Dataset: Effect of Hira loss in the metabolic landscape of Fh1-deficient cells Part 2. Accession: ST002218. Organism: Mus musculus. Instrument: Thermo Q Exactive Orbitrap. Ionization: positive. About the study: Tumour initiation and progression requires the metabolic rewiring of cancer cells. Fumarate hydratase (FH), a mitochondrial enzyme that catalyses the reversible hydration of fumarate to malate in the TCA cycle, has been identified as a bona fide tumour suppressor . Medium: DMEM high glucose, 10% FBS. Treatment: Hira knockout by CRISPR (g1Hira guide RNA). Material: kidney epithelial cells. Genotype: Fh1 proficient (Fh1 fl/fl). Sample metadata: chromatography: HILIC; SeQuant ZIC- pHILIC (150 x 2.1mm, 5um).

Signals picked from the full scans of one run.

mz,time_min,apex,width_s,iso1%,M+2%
150.058,7.66,2.4e5,6,-,-
182.058,7.66,2.0e5,23,-,-
422.184,7.66,1.8e5,6,-,-
300.201,7.66,1.6e5,15,-,-
142.948,7.66,1.5e5,9,-,-
109.065,7.66,1.3e5,29,-,-
160.076,7.66,1.3e5,16,-,-
188.070,7.66,1.2e5,10,-,-
187.096,7.66,1.1e5,48,-,-
385.137,7.66,9.5e4,10,-,-
79.021,7.68,7.5e5,5,-,-
204.063,7.68,5.9e5,23,-,-
224.111,7.68,1.8e5,20,-,-
145.097,7.68,1.4e5,21,-,-
182.112,7.68,1.1e5,15,-,-
182.090,7.70,6.7e5,11,-,-
182.092,7.70,2.7e5,10,-,-
212.180,7.70,2.4e5,46,-,-
429.101,7.70,2.1e5,18,-,-
438.379,7.70,1.5e5,10,-,-
87.044,7.70,1.2e5,9,-,-
182.099,7.70,1.1e5,9,-,-
225.123,7.70,1.0e5,9,-,-
452.394,7.70,9.4e4,41,-,-
182.109,7.72,1.3e5,25,-,-
275.258,7.72,1.2e5,6,-,-
229.118,7.72,1.0e5,19,-,-
182.146,7.74,1.6e5,11,-,-
238.165,7.74,1.0e5,8,-,-
79.021,7.76,7.5e5,5,-,-
160.133,7.76,6.3e5,25,10,-
212.059,7.76,1.7e5,36,-,-
164.136,7.76,1.4e5,6,-,-
389.257,7.76,1.2e5,26,-,-
115.075,7.76,9.8e4,9,-,-
242.158,7.76,9.4e4,11,-,-
182.097,7.78,1.2e5,20,-,-
110.060,7.78,1.0e5,16,-,-
652.410,7.80,1.0e5,14,-,-
79.021,7.84,6.7e5,16,-,-
212.182,7.84,1.4e5,18,-,-
272.134,7.84,1.3e5,14,-,-
114.091,7.87,8.6e5,18,-,-
230.046,7.93,1.0e5,15,-,-
342.044,7.95,8.1e5,28,-,-
98.984,7.95,4.5e5,9,-,-
144.102,7.95,2.9e5,27,-,-
88.076,7.95,2.4e5,5,-,-
452.045,7.95,1.6e5,25,-,-
417.555,7.95,1.5e5,11,-,-
604.065,7.95,1.3e5,14,-,-
395.047,7.97,4.5e5,28,-,-
498.057,7.97,1.4e5,20,-,-
611.054,7.99,2.0e5,21,-,-
471.557,7.99,1.2e5,16,-,-
871.078,7.99,9.6e4,10,-,-
393.050,8.01,8.6e5,28,-,-
660.063,8.01,6.4e5,29,9,-
603.066,8.01,4.6e5,24,-,-
723.052,8.01,2.5e5,24,-,-
364.552,8.01,1.3e5,11,-,-
392.051,8.01,1.2e5,8,-,-
666.054,8.01,1.1e5,18,-,-
178.123,8.01,1.1e5,24,-,-
285.047,8.03,9.1e5,27,-,-
391.053,8.03,8.7e5,27,-,-
442.059,8.03,8.3e5,24,-,-
505.048,8.03,4.1e5,29,-,-
79.229,8.03,4.0e5,20,-,-
664.057,8.03,2.5e5,28,-,-
181.037,8.03,2.5e5,15,-,-
378.133,8.03,2.3e5,16,-,-
419.552,8.03,2.2e5,23,-,-
339.048,8.03,1.8e5,16,-,-
420.550,8.03,1.7e5,8,-,-
78.785,8.03,1.3e5,23,-,-
601.069,8.03,1.2e5,29,-,-
712.566,8.03,1.2e5,18,-,-
341.045,8.03,1.2e5,14,-,-
199.108,8.03,1.1e5,47,-,-
443.057,8.03,1.0e5,11,-,-
558.051,8.03,1.0e5,11,-,-
526.557,8.03,9.7e4,9,-,-
232.043,8.03,9.7e4,13,-,-
553.059,8.06,1.0e6,20,-,-
554.057,8.06,9.3e5,27,52,50
607.060,8.06,8.6e5,25,22,59
551.061,8.06,7.0e5,18,-,-
177.043,8.06,6.7e5,23,-,-
658.066,8.06,5.4e5,32,-,-
550.063,8.06,5.4e5,20,-,-
445.054,8.06,3.1e5,16,-,-
79.007,8.06,3.0e5,23,-,-
79.451,8.06,3.0e5,22,-,-
872.077,8.06,2.1e5,11,83,82
289.041,8.06,2.0e5,21,-,-
397.044,8.06,1.8e5,20,-,-
500.054,8.06,1.7e5,18,-,-
553.558,8.06,1.6e5,14,46,-
365.550,8.06,1.4e5,14,-,-
